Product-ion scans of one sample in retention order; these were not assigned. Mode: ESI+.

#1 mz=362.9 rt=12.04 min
strong (>30%): 159.0 227.0
medium (5-30%): 363.2
weak (<5%): 65.0 82.5 118.2 120.5 129.7 160.0 171.4 201.9 224.2 228.0 229.0 248.9 250.9 294.9 361.2 361.2 361.2 363.2

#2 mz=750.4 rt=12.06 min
strong (>30%): 709.4 710.4 711.4
medium (5-30%): 712.4
weak (<5%): 227.0 693.4 713.4 750.4

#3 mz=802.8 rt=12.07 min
strong (>30%): 227.0 430.9
medium (5-30%): 130.2 137.1 146.1 151.7 159.0 161.1 171.6 172.5 228.0 308.3 362.9 369.2 429.2 431.9 467.3 474.9 480.5 489.6 498.9 499.9 523.6 566.9 634.9 736.8 778.2 800.7

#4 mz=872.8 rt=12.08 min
strong (>30%): 226.9
medium (5-30%): 133.0 159.0 229.0 294.9 362.9 399.9 430.9 445.3 498.9 522.6 566.9 593.3 595.4 605.4 613.5 615.5 634.9 681.6 699.5 702.9 703.9 709.1 800.8 830.3 837.9 854.8 870.9

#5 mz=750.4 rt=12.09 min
strong (>30%): 709.4 710.4 711.4
medium (5-30%): 712.4
weak (<5%): 693.4 694.4 713.4 750.4

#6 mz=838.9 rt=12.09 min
strong (>30%): 227.0 430.9 702.9
medium (5-30%): 157.0 159.0 160.0 171.1 175.1 228.0 294.9 343.4 362.9 498.9 500.9 522.6 566.9 568.9 615.6 634.9 635.0 636.9 695.8 704.9 770.9 778.6 835.1 838.6 838.9

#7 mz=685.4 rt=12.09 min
strong (>30%): 685.4
medium (5-30%): 227.0 362.9 439.2 447.9 574.2 584.4 598.2 616.6 617.6 683.4 683.5
weak (<5%): 430.9 566.9 685.5 685.7 685.8

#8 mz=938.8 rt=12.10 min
strong (>30%): 226.9
medium (5-30%): 159.0 181.1 218.7 242.9 294.9 309.1 333.9 353.3 354.9 362.9 363.9 366.1 430.9 441.8 446.9 566.9 592.8 634.9 635.9 636.9 702.9 770.9 804.9 808.6 867.0 873.7 936.7

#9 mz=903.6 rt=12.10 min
strong (>30%): 227.0
medium (5-30%): 159.0 228.0 294.9 311.3 362.9 363.9 430.9 431.9 466.3 494.9 498.9 503.2 516.3 520.3 538.4 565.3 566.9 607.2 625.3 634.9 702.9 770.9 801.6 816.6 838.9 839.1 903.6

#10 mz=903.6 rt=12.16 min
strong (>30%): 227.0 362.9
medium (5-30%): 159.0 228.0 229.8 430.9 498.9 504.2 537.2 539.3 565.2 566.3 566.9 575.3 625.3 626.3 627.3 634.6 634.9 702.9 714.2 770.9 772.9 777.3 838.8 872.9 885.6 903.6

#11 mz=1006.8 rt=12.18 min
strong (>30%): 227.0 362.9
medium (5-30%): 88.0 159.0 271.0 301.2 430.9 431.9 447.9 498.9 520.5 522.6 566.9 569.0 634.9 673.9 702.9 770.9 820.9 838.8 876.3 906.8 906.8 906.9 907.3 940.5 940.8 966.7

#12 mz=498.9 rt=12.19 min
strong (>30%): 227.0
medium (5-30%): 159.0 228.0 294.9 362.9 430.9 495.6 496.6
weak (<5%): 53.2 91.0 147.1 164.9 227.0 229.0 243.3 243.9 271.3 320.9 467.3 496.8 496.9 497.3 498.9

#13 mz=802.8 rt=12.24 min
strong (>30%): 226.9 362.9
medium (5-30%): 159.0 175.0 201.0 228.0 250.1 294.9 358.9 430.9 431.9 498.9 499.9 522.6 560.0 566.9 590.8 604.6 634.9 637.3 702.9 709.4 731.9 743.5 760.4 762.8 783.8
weak (<5%): 730.6

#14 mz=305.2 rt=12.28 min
strong (>30%): 305.2
medium (5-30%): 142.4 177.1 205.0 235.1 267.7 268.0 303.1 303.2

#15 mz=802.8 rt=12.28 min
strong (>30%): 159.0 226.9 430.9
medium (5-30%): 132.7 160.0 227.0 227.9 255.9 294.9 301.2 338.4 362.9 363.9 420.8 431.9 442.3 498.9 499.9 500.9 566.9 600.7 634.9 666.6 669.0 761.7 770.9 800.6 801.3

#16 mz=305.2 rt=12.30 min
strong (>30%): 305.2
medium (5-30%): 169.0 217.1 235.1 247.1 261.0 265.1 283.9 303.2 303.2

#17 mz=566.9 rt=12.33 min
strong (>30%): 159.0 226.9 362.9 430.9
medium (5-30%): 160.0 228.0 228.2 268.3 284.3 289.9 294.9 310.3 311.3 363.0 364.9 365.2 416.1 428.9 434.8 439.1 471.7 498.9 533.3 563.3 566.5 566.6 566.7 566.9

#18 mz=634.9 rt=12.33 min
strong (>30%): 159.0 227.0 362.9 430.9
medium (5-30%): 49.2 113.5 225.6 228.0 229.0 278.2 294.9 298.9 321.9 326.9 363.9 431.9 432.9 433.0 471.0 498.9 499.9 566.9 631.4 632.5 633.0 634.6 634.9 634.9

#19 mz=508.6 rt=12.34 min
strong (>30%): 508.6
medium (5-30%): 135.0 162.9 302.2 371.2 505.8 506.5 508.5
weak (<5%): 216.9 227.0 244.0 295.9 307.3 318.9 371.8 447.9 503.6 505.3 505.5

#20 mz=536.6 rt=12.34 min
strong (>30%): 536.6
medium (5-30%): 227.0 266.0 270.3 282.3 282.3 284.3 306.3 365.2 400.2 464.5 492.5 502.9 504.3 529.9 533.3 533.5 533.8 534.3 534.5 534.6 536.2 536.5
weak (<5%): 295.9

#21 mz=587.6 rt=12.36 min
strong (>30%): 587.5
medium (5-30%): 221.9 227.0 252.9 253.1 430.9 543.4 554.4 570.6 584.4 585.1
weak (<5%): 216.9 281.0 317.9 334.2 352.9 380.9 410.2 432.9 438.2 456.0 518.3 584.5 585.4 587.3 587.4

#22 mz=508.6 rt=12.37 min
strong (>30%): 508.6
medium (5-30%): 95.6 172.1 227.0 242.3 254.3 266.0 307.9 310.3 371.3 439.2 440.2 464.5 471.1 505.3 505.5 506.5

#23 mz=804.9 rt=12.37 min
strong (>30%): 226.9 362.9 430.9
medium (5-30%): 146.1 159.0 160.0 294.9 329.0 353.0 364.9 479.2 488.8 515.9 522.6 566.9 567.0 567.9 598.4 634.9 637.0 638.0 666.8 702.9 709.4 710.4 795.9 804.8 805.1

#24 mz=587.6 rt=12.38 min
strong (>30%): 587.5
medium (5-30%): 226.9 380.9 584.9 587.4
weak (<5%): 111.0 180.6 201.1 243.1 244.1 255.1 278.1 317.9 363.9 379.9 397.3 404.9 425.9 430.9 489.1 499.0 517.0 554.4 584.1 585.9 585.9 587.5 587.7

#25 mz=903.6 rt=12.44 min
strong (>30%): 226.9
medium (5-30%): 159.0 294.9 353.1 362.9 430.9 498.9 522.6 537.2 538.2 539.3 565.3 566.9 568.9 604.6 626.3 634.9 635.0 702.9 703.9 770.8 771.8 834.3 838.8 899.8 903.6
weak (<5%): 431.9 561.9

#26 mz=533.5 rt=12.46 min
strong (>30%): 159.0 227.0 228.0 268.0 362.9 430.9 498.9 531.4 533.5 533.8
medium (5-30%): 116.1 228.0 282.3 284.3 329.2 363.9 404.9 448.4 530.4 531.6 533.3 533.6

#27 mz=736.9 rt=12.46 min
strong (>30%): 227.0 362.9 430.9
medium (5-30%): 160.0 227.9 266.0 270.0 295.0 295.9 325.0 423.2 426.5 431.9 432.9 498.9 522.6 523.6 566.9 568.9 598.8 622.8 634.9 667.4 702.8 702.9 733.7 734.6 736.5

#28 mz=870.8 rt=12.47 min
strong (>30%): 226.9 430.9
medium (5-30%): 72.4 159.0 277.2 354.1 362.9 431.9 498.9 499.0 545.3 566.9 566.9 567.9 593.3 593.3 596.9 624.9 634.9 635.9 670.3 703.9 709.4 770.9 832.3 838.8 840.5 868.6

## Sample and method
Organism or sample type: Cyanobacteria
Instrument: maXis
Preparation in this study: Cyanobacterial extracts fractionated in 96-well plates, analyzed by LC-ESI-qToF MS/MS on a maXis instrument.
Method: LC-ESI-qToF MS/MS, maXis
Project: Cyanobacteria
MassIVE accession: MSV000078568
